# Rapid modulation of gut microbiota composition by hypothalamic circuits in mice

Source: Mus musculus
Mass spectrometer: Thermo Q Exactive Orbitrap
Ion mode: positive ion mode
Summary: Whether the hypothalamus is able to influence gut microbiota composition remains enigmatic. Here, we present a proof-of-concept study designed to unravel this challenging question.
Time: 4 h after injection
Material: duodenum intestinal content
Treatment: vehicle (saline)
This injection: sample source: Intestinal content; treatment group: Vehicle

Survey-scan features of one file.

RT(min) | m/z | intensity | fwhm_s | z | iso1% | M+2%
26.52 | 74.0965 | 1.1e6 | 39 | - | - | -
26.52 | 79.9898 | 5.1e5 | 61 | - | - | -
26.52 | 83.0801 | 1.6e5 | 58 | - | - | -
26.52 | 241.0016 | 1.3e5 | 221 | - | - | -
26.58 | 81.0641 | 5.3e4 | 93 | - | - | -
26.58 | 211.9518 | 3.8e4 | 164 | - | - | -
26.63 | 156.1130 | 3.6e4 | 87 | - | - | -
26.69 | 215.9793 | 6.1e4 | 189 | - | - | -
26.74 | 81.0483 | 6.4e4 | 19 | - | - | -
26.74 | 223.8838 | 3.8e4 | 122 | - | - | -
26.79 | 240.9435 | 5.0e4 | 221 | - | - | -
26.79 | 114.0738 | 3.8e4 | 51 | - | - | -
26.85 | 213.9827 | 2.3e5 | 244 | - | - | -
26.85 | 203.1389 | 2.2e5 | 13 | - | - | -
26.85 | 189.1233 | 2.1e5 | 16 | - | - | -
26.85 | 175.1076 | 1.5e5 | 16 | - | - | -
26.85 | 215.1388 | 1.2e5 | 16 | - | - | -
26.85 | 180.1018 | 1.1e5 | 13 | - | - | -
26.85 | 222.1487 | 8.2e4 | 39 | - | - | -
26.85 | 210.1124 | 7.9e4 | 16 | - | - | -
26.85 | 114.0551 | 7.3e4 | 61 | - | - | -
26.85 | 231.1700 | 5.8e4 | 22 | - | - | -
26.85 | 192.0766 | 5.8e4 | 45 | - | - | -
26.85 | 292.2267 | 5.7e4 | 32 | - | - | -
26.85 | 199.1077 | 5.5e4 | 87 | - | - | -
26.85 | 426.3209 | 5.4e4 | 51 | - | - | -
26.85 | 213.1232 | 4.7e4 | 22 | - | - | -
26.85 | 118.0656 | 4.2e4 | 29 | - | - | -
26.85 | 136.0426 | 3.5e4 | 240 | - | - | -
27.01 | 114.0627 | 1.6e5 | 48 | - | - | -
27.11 | 79.9898 | 4.8e5 | 42 | - | - | -
27.11 | 84.0663 | 7.8e4 | 45 | - | - | -
27.11 | 81.0255 | 6.3e4 | 61 | - | - | -
27.11 | 164.9672 | 3.6e4 | 164 | - | - | -
27.17 | 74.0964 | 1.0e6 | 51 | - | - | -
27.17 | 72.0808 | 5.7e5 | 29 | - | - | -
27.17 | 165.9254 | 2.1e5 | 208 | - | - | -
27.17 | 84.0441 | 7.8e4 | 38 | - | - | -
27.17 | 166.0723 | 4.9e4 | 404 | - | - | -
27.22 | 196.1080 | 3.4e4 | 115 | - | - | -
27.27 | 148.9933 | 7.2e5 | 295 | - | - | -
27.27 | 102.0913 | 5.1e5 | 54 | - | - | -
27.27 | 110.0599 | 5.5e4 | 32 | - | - | -
27.27 | 118.0906 | 4.4e4 | 96 | - | - | -
27.33 | 108.0682 | 5.8e5 | 154 | - | - | -
27.33 | 172.9562 | 1.8e5 | 224 | - | - | -
27.33 | 230.9147 | 1.4e5 | 186 | - | - | -
27.33 | 133.0317 | 9.2e4 | 32 | - | - | -
27.33 | 229.1545 | 8.6e4 | 13 | - | - | -
27.33 | 142.0611 | 7.8e4 | 51 | - | - | -
27.33 | 167.9224 | 6.5e4 | 160 | - | - | -
27.33 | 266.8766 | 4.4e4 | 48 | - | - | -
27.33 | 216.1957 | 3.6e4 | 218 | - | - | -
27.38 | 72.0808 | 5.9e5 | 19 | - | - | -
27.38 | 74.0601 | 4.7e5 | 58 | - | - | -
27.38 | 66.0340 | 2.6e5 | 103 | - | - | -
27.38 | 114.0704 | 1.9e5 | 119 | - | - | -
27.38 | 350.3048 | 4.2e4 | 212 | - | - | -
27.38 | 125.9388 | 4.2e4 | 218 | - | - | -
27.38 | 134.0712 | 4.1e4 | 500 | - | - | -
27.38 | 235.1187 | 3.6e4 | 16 | - | - | -
27.43 | 181.8992 | 7.1e4 | 199 | - | - | -
27.43 | 114.0991 | 6.3e4 | 83 | - | - | -
27.43 | 81.0643 | 6.0e4 | 189 | - | - | -
27.43 | 249.8438 | 4.7e4 | 138 | - | - | -
27.43 | 114.0735 | 4.3e4 | 48 | - | - | -
27.49 | 232.9115 | 8.6e4 | 202 | - | - | -
27.49 | 441.3398 | 3.8e4 | 45 | - | - | -
27.54 | 82.0481 | 8.9e5 | 51 | - | - | -
27.54 | 60.0810 | 3.9e5 | 70 | - | - | -
27.54 | 60.0447 | 3.9e5 | 87 | - | - | -
27.54 | 95.0635 | 6.7e4 | 99 | - | - | -
27.54 | 90.0942 | 5.6e4 | 35 | - | - | -
27.54 | 247.8468 | 5.1e4 | 99 | - | - | -
27.54 | 636.5539 | 3.7e4 | 55 | - | - | -
27.65 | 79.9897 | 4.0e5 | 19 | - | - | -
27.65 | 83.0808 | 2.2e5 | 77 | - | - | -
27.65 | 85.0760 | 5.6e4 | 38 | - | - | -
27.70 | 120.0654 | 6.0e5 | 13 | - | - | -
27.70 | 74.0600 | 3.5e5 | 13 | - | - | -
27.70 | 83.0799 | 1.6e5 | 32 | - | - | -
27.70 | 114.0338 | 6.9e4 | 80 | - | - | -
27.70 | 372.2894 | 4.7e4 | 128 | - | - | -
27.75 | 108.0681 | 5.9e5 | 13 | - | - | -
27.75 | 60.0447 | 4.7e5 | 13 | - | - | -
27.75 | 90.0940 | 5.3e4 | 22 | - | - | -
27.75 | 81.0492 | 3.6e4 | 51 | - | - | -
27.81 | 81.0648 | 4.5e4 | 19 | - | - | -
27.91 | 74.0964 | 1.0e6 | 32 | - | - | -
27.91 | 62.0603 | 4.9e5 | 26 | - | - | -
27.91 | 60.0810 | 4.4e5 | 13 | - | - | -
27.91 | 114.0623 | 1.7e5 | 35 | - | - | -
27.91 | 81.0423 | 1.4e5 | 87 | - | - | -
27.91 | 95.0572 | 6.1e4 | 211 | - | - | -
27.91 | 174.9533 | 6.0e4 | 250 | - | - | -
27.91 | 90.0885 | 4.4e4 | 45 | - | - | -
27.97 | 82.0481 | 8.3e5 | 29 | - | - | -
27.97 | 108.0681 | 5.5e5 | 16 | - | - | -
27.97 | 108.0575 | 1.7e5 | 529 | - | - | -
28.02 | 60.0447 | 5.0e5 | 16 | - | - | -
